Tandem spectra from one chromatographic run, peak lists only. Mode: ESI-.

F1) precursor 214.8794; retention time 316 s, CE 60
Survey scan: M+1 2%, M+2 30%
{"mz_values": [61.987, 122.893, 144.008], "intensity_values": [579, 999, 58]}

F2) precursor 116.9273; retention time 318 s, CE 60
{"mz_values": [92.342, 99.924, 100.924, 116.927], "intensity_values": [102, 999, 111, 167]}

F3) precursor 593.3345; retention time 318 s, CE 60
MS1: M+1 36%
{"mz_values": [94.052, 102.871, 120.080, 153.921, 163.048, 169.143, 216.854, 544.520, 562.279], "intensity_values": [793, 768, 812, 782, 819, 999, 963, 971, 959]}

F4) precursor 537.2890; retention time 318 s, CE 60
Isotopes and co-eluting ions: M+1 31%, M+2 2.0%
{"mz_values": [79.956, 95.951, 96.959, 537.288], "intensity_values": [272, 134, 999, 38]}

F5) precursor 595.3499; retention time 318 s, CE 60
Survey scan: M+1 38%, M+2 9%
{"mz_values": [57.911, 59.012, 86.025, 86.946, 94.065, 95.036, 96.080, 103.128, 108.080, 120.080, 124.075, 134.096, 259.180, 349.195, 396.739, 459.191, 507.948], "intensity_values": [49, 817, 68, 57, 151, 71, 104, 59, 63, 77, 268, 999, 85, 72, 68, 70, 67]}

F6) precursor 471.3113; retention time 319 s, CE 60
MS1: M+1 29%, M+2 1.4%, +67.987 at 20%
{"mz_values": [67.055, 79.956, 96.959, 284.148, 397.308, 418.085], "intensity_values": [47, 76, 999, 66, 78, 62]}

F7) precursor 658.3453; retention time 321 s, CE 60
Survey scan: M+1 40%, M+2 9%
{"mz_values": [61.987], "intensity_values": [999]}

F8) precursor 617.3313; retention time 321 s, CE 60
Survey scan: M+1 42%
{"mz_values": [59.013, 108.080, 120.080, 134.096, 476.146, 522.096, 544.157], "intensity_values": [471, 601, 999, 570, 552, 553, 540]}

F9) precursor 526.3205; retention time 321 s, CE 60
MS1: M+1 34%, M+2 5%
{"mz_values": [53.902, 61.987, 79.956, 96.959, 205.126, 343.905, 353.294, 409.936, 492.740], "intensity_values": [539, 927, 609, 999, 613, 579, 685, 677, 612]}

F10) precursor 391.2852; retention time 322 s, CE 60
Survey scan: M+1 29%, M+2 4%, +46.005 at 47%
{"mz_values": [57.065, 74.088, 290.244, 350.182, 351.804, 391.282], "intensity_values": [698, 999, 848, 956, 896, 970]}

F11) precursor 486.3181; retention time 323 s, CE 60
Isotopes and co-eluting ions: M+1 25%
{"mz_values": [52.032, 61.987, 168.022, 196.994, 253.140, 415.887], "intensity_values": [33, 999, 55, 42, 49, 51]}

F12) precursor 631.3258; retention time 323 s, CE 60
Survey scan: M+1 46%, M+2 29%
{"mz_values": [55.909, 134.097, 362.217, 513.664], "intensity_values": [800, 997, 930, 999]}

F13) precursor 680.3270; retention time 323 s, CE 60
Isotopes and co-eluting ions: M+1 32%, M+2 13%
{"mz_values": [50.966, 59.931, 61.987, 120.148, 255.943, 497.168, 521.068], "intensity_values": [57, 74, 999, 66, 82, 77, 98]}

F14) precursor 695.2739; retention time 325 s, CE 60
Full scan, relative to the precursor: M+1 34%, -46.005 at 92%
{"mz_values": [83.990, 120.080, 162.872, 194.124, 645.560], "intensity_values": [603, 999, 761, 658, 820]}

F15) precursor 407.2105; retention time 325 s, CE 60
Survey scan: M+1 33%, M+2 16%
{"mz_values": [79.956, 80.964, 273.330, 283.744], "intensity_values": [88, 999, 57, 50]}

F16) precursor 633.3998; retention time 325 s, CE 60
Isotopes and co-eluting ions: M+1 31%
{"mz_values": [55.017, 57.033, 71.012, 75.007, 85.900, 169.869, 270.758, 341.033, 520.610, 629.987], "intensity_values": [382, 415, 598, 999, 384, 493, 467, 449, 461, 492]}

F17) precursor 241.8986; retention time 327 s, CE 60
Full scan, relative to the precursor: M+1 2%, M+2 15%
{"mz_values": [61.987, 103.919], "intensity_values": [197, 999]}

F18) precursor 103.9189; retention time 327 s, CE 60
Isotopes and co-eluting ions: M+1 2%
{"mz_values": [68.891, 87.924, 103.919], "intensity_values": [151, 402, 999]}

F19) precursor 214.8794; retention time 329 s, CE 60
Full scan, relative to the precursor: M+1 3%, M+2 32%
{"mz_values": [61.987, 122.893, 144.008], "intensity_values": [580, 999, 54]}

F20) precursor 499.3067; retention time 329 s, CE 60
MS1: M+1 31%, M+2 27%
{"mz_values": [71.952, 76.025, 156.865, 165.952, 429.909], "intensity_values": [706, 801, 817, 927, 999]}

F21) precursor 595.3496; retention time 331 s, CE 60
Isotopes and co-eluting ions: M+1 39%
{"mz_values": [50.045, 59.012, 96.959, 134.097, 297.116, 358.119, 472.065], "intensity_values": [184, 999, 258, 578, 241, 257, 261]}

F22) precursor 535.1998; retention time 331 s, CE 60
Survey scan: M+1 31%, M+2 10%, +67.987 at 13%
{"mz_values": [61.987, 76.990, 79.091, 87.057, 286.687, 332.159, 521.083], "intensity_values": [922, 699, 728, 720, 976, 931, 999]}

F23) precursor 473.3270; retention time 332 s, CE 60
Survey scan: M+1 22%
{"mz_values": [57.973, 61.987, 69.885, 83.049, 96.958, 241.869, 389.983, 397.696], "intensity_values": [60, 999, 79, 318, 79, 67, 77, 71]}

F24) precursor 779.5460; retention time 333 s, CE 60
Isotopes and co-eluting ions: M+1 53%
{"mz_values": [55.974, 202.223, 208.263, 408.250, 428.691, 675.206], "intensity_values": [793, 829, 871, 909, 999, 946]}

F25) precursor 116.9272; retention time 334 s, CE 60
{"mz_values": [99.924, 100.924, 116.927], "intensity_values": [999, 77, 169]}

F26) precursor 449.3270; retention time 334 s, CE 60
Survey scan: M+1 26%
{"mz_values": [57.314, 61.620, 64.972, 70.513, 92.344, 98.761], "intensity_values": [194, 194, 191, 179, 999, 208]}

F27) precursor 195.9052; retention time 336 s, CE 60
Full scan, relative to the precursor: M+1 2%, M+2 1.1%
{"mz_values": [61.987, 103.919, 160.841], "intensity_values": [238, 999, 424]}

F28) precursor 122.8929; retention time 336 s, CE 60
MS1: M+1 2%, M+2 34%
{"mz_values": [58.137, 63.492, 95.779, 113.402], "intensity_values": [807, 957, 815, 999]}

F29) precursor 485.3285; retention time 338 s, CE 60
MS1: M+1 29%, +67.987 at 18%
{"mz_values": [78.957, 90.333, 92.341, 92.346, 113.406, 127.341, 152.338, 152.953, 448.277], "intensity_values": [680, 178, 999, 214, 187, 187, 172, 189, 231]}

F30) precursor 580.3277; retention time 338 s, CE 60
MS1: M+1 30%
{"mz_values": [76.914, 116.049, 144.044, 146.060, 165.210, 192.035, 293.991, 348.064, 472.916], "intensity_values": [77, 999, 357, 89, 85, 70, 80, 82, 74]}

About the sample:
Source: Rattus norvegicus
Mass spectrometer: Thermo Q Exactive Orbitrap
Time: 2 weeks
Health: CCl4-induced liver fibrosis
Material: feces
Treatment: normal saline (CCl4 model control)
Sample: chromatography: Reversed phase; ACQUITY UPLC HSS T3 (100 x 2.1mm, 1.8um); concentration: 0.90%
Project: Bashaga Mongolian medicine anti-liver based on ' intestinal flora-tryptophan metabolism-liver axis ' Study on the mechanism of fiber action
